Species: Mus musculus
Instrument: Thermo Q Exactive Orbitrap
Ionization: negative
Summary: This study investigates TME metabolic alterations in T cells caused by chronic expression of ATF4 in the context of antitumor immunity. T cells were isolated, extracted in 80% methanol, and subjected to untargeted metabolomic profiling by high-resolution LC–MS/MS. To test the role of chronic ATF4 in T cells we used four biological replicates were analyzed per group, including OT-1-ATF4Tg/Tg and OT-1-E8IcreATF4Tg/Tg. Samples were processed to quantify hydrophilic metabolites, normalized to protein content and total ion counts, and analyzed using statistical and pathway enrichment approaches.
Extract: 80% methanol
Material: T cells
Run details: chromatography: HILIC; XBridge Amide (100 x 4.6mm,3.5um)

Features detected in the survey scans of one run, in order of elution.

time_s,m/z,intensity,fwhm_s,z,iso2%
262,209.949,2.1e5,14,1,15
262,325.184,1.6e5,9,-,-
262,311.169,1.5e5,9,1,-
262,248.080,8.5e4,7,-,-
262,339.200,7.2e4,20,-,-
262,156.998,3.7e4,37,-,-
262,82.030,2.7e4,143,-,-
262,179.083,2.6e4,110,-,-
262,100.040,2.5e4,22,-,-
262,257.240,1.7e4,14,-,-
264,437.241,1.2e5,17,1,-
264,130.094,7.3e4,189,-,-
264,120.995,4.9e4,9,-,-
264,121.041,3.2e4,62,-,-
264,473.283,2.9e4,14,-,-
264,72.993,2.8e4,14,-,-
266,135.921,7.2e4,29,-,-
266,130.128,6.5e4,17,-,-
266,121.944,3.0e4,12,-,-
268,130.051,3.1e5,14,-,-
268,88.936,1.2e5,15,-,-
268,129.931,1.1e5,17,-,-
268,120.889,8.4e4,14,-,-
268,119.171,2.8e4,12,-,-
268,137.918,2.7e4,17,-,-
268,232.083,2.4e4,24,-,-
268,198.150,2.0e4,21,-,-
269,180.088,2.1e5,290,-,-
269,119.947,5.8e4,24,-,-
269,116.068,5.5e4,48,-,-
269,162.839,3.3e4,14,-,-
269,228.064,2.9e4,33,-,-
269,88.012,2.1e4,29,-,-
269,165.894,2.1e4,10,-,-
271,157.051,1.3e5,81,-,-
271,202.109,4.1e4,76,-,-
271,257.176,2.7e4,17,-,-
273,194.962,2.8e4,33,-,-
273,274.120,2.8e4,95,-,-
273,178.988,1.8e4,12,-,-
274,127.001,4.1e4,60,-,-
274,141.056,3.4e4,105,-,-
274,189.067,2.5e4,117,-,-
274,135.020,2.4e4,31,-,-
274,78.035,2.0e4,24,-,-
274,217.017,1.7e4,17,-,-
276,209.045,6.0e4,64,-,-
276,142.917,4.2e4,35,-,-
276,119.031,3.5e4,70,-,-
276,169.992,2.4e4,19,-,-
276,215.129,2.1e4,16,-,-
278,121.026,9.6e4,16,-,-
278,89.047,7.2e4,38,-,-
278,140.919,4.3e4,35,-,-
278,116.105,2.8e4,117,-,-
278,745.561,2.4e4,26,-,-
278,182.057,2.2e4,21,-,-
278,220.887,2.1e4,45,-,-
280,119.039,4.2e4,126,-,-
280,119.031,2.8e4,12,-,-
280,233.093,2.3e4,12,-,-
280,152.047,2.1e4,19,-,-
280,125.061,1.9e4,34,-,-
281,130.051,2.7e5,9,-,-
281,240.101,4.4e4,31,-,-
281,156.998,4.0e4,29,-,-
281,132.900,2.8e4,60,-,-
281,124.049,2.4e4,98,-,-
281,141.022,2.4e4,74,-,-
281,131.076,1.9e4,24,-,-
281,154.849,1.8e4,10,-,-
283,145.051,3.6e5,45,1,-
283,78.919,2.1e5,35,-,-
283,128.018,3.9e4,64,-,-
283,728.563,3.4e4,53,-,-
283,295.140,2.7e4,115,-,-
283,116.077,2.4e4,138,-,-
283,125.044,2.3e4,51,-,-
283,94.981,2.2e4,26,-,-
283,239.202,1.8e4,19,-,-
283,181.098,1.7e4,36,-,-
285,132.946,1.8e5,121,-,-
285,254.968,5.5e4,103,-,-
285,140.986,3.1e4,29,-,-
285,138.056,2.9e4,45,-,-
285,319.130,2.6e4,81,-,-
285,136.007,2.4e4,38,-,-
285,195.077,2.3e4,119,-,-
285,94.030,2.2e4,38,-,-
285,100.040,2.1e4,91,-,-
285,138.029,1.9e4,21,-,-
287,80.917,2.2e5,35,-,-
287,127.040,1.7e5,40,1,-
287,143.083,2.3e4,31,-,-
287,213.088,2.0e4,16,-,-
287,217.083,2.0e4,14,-,-
287,227.083,1.7e4,16,-,-
288,130.051,3.2e5,14,1,-
288,233.154,3.2e4,116,-,-
288,139.976,2.5e4,90,-,-
